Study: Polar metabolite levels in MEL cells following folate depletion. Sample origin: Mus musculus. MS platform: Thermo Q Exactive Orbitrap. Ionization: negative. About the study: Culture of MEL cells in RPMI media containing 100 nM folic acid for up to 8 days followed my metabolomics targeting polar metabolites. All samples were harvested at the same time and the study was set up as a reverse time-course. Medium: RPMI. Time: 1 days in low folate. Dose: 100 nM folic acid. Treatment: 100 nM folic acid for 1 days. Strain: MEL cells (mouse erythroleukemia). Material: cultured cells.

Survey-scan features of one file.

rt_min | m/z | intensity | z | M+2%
2.28 | 228.016 | 3.7e4 | - | -
2.28 | 834.627 | 3.3e4 | - | -
2.31 | 107.037 | 1.4e5 | - | -
2.31 | 132.057 | 8.0e4 | - | -
2.31 | 193.109 | 6.6e4 | - | -
2.31 | 146.025 | 5.6e4 | - | -
2.31 | 121.052 | 3.4e4 | - | -
2.31 | 212.021 | 3.0e4 | - | -
2.31 | 198.078 | 2.9e4 | - | -
2.33 | 93.035 | 7.6e4 | - | -
2.33 | 143.916 | 4.9e4 | - | -
2.36 | 199.062 | 5.0e4 | - | -
2.36 | 192.104 | 3.0e4 | - | -
2.38 | 201.078 | 5.7e4 | - | -
2.38 | 144.046 | 3.9e4 | - | -
2.38 | 236.057 | 2.8e4 | - | -
2.43 | 105.056 | 3.4e4 | - | -
2.43 | 834.589 | 2.7e4 | - | -
2.45 | 203.003 | 1.5e5 | - | -
2.45 | 213.964 | 1.3e5 | - | -
2.45 | 199.008 | 1.1e5 | - | -
2.48 | 232.925 | 1.9e5 | - | -
2.48 | 206.083 | 6.4e4 | - | -
2.48 | 241.182 | 2.6e4 | - | -
2.48 | 156.952 | 2.3e4 | - | -
2.50 | 168.031 | 4.1e4 | - | -
2.50 | 180.034 | 3.9e4 | - | -
2.50 | 154.960 | 3.2e4 | - | -
2.50 | 154.015 | 2.8e4 | - | -
2.50 | 125.025 | 2.4e4 | - | -
2.50 | 100.004 | 2.4e4 | - | -
2.50 | 179.057 | 2.3e4 | - | -
2.53 | 149.001 | 4.1e5 | 1 | -
2.53 | 151.040 | 2.6e5 | - | -
2.53 | 172.992 | 8.2e4 | - | -
2.53 | 454.319 | 5.4e4 | - | -
2.53 | 179.012 | 4.8e4 | - | -
2.53 | 148.026 | 2.8e4 | - | -
2.55 | 247.065 | 5.5e4 | - | -
2.55 | 959.027 | 3.5e4 | - | -
2.55 | 200.943 | 2.7e4 | - | -
2.58 | 164.036 | 3.9e4 | - | -
2.58 | 185.112 | 2.6e4 | - | -
2.60 | 171.013 | 4.4e5 | 1 | -
2.60 | 132.049 | 2.4e4 | - | -
2.62 | 92.022 | 1.4e5 | - | -
2.62 | 74.991 | 1.0e5 | - | -
2.62 | 202.055 | 4.7e4 | - | -
2.62 | 241.073 | 3.8e4 | - | -
2.65 | 93.002 | 3.5e4 | - | -
2.65 | 828.581 | 2.6e4 | - | -
2.67 | 107.037 | 3.1e5 | - | -
2.67 | 106.041 | 2.8e5 | - | -
2.67 | 131.072 | 2.2e5 | - | -
2.67 | 145.051 | 1.7e5 | - | -
2.67 | 148.052 | 1.4e5 | - | -
2.67 | 310.903 | 1.3e5 | - | -
2.67 | 163.062 | 1.3e5 | - | -
2.67 | 175.062 | 8.2e4 | - | -
2.67 | 136.052 | 7.3e4 | - | -
2.67 | 134.036 | 7.1e4 | - | -
2.67 | 172.098 | 6.6e4 | - | -
2.67 | 151.052 | 4.6e4 | - | -
2.67 | 166.062 | 4.1e4 | - | -
2.67 | 149.082 | 3.9e4 | - | -
2.67 | 204.089 | 3.7e4 | - | -
2.67 | 245.104 | 3.6e4 | - | -
2.67 | 203.093 | 3.4e4 | - | -
2.67 | 255.124 | 3.4e4 | - | -
2.67 | 141.067 | 3.2e4 | - | -
2.67 | 214.073 | 3.1e4 | - | -
2.67 | 457.248 | 2.9e4 | - | -
2.67 | 395.391 | 2.4e4 | - | -
2.67 | 173.046 | 2.4e4 | - | -
2.70 | 159.030 | 6.0e4 | - | -
2.70 | 355.066 | 3.7e4 | - | -
2.70 | 873.677 | 3.4e4 | - | -
2.70 | 316.027 | 2.7e4 | - | -
2.72 | 83.014 | 2.3e5 | - | -
2.72 | 160.044 | 5.5e4 | - | -
2.72 | 192.067 | 4.7e4 | - | -
2.72 | 263.104 | 3.1e4 | - | -
2.72 | 778.531 | 2.3e4 | - | -
2.75 | 371.061 | 3.1e5 | 1 | -
2.75 | 289.094 | 2.1e5 | - | -
2.75 | 181.992 | 5.2e4 | - | -
2.75 | 205.055 | 5.1e4 | - | -
2.75 | 296.083 | 5.0e4 | - | -
2.75 | 128.072 | 3.5e4 | - | -
2.75 | 255.033 | 3.2e4 | - | -
2.75 | 123.020 | 2.9e4 | - | -
2.75 | 146.046 | 2.7e4 | - | -
2.75 | 958.527 | 2.6e4 | - | -
2.77 | 227.141 | 6.2e4 | - | -
2.77 | 307.156 | 3.2e4 | - | -
2.77 | 167.047 | 2.4e4 | - | -
2.80 | 134.048 | 4.3e5 | 1 | -
2.80 | 273.092 | 9.7e4 | - | -
2.80 | 94.978 | 8.1e4 | - | -
2.80 | 206.013 | 4.4e4 | - | -
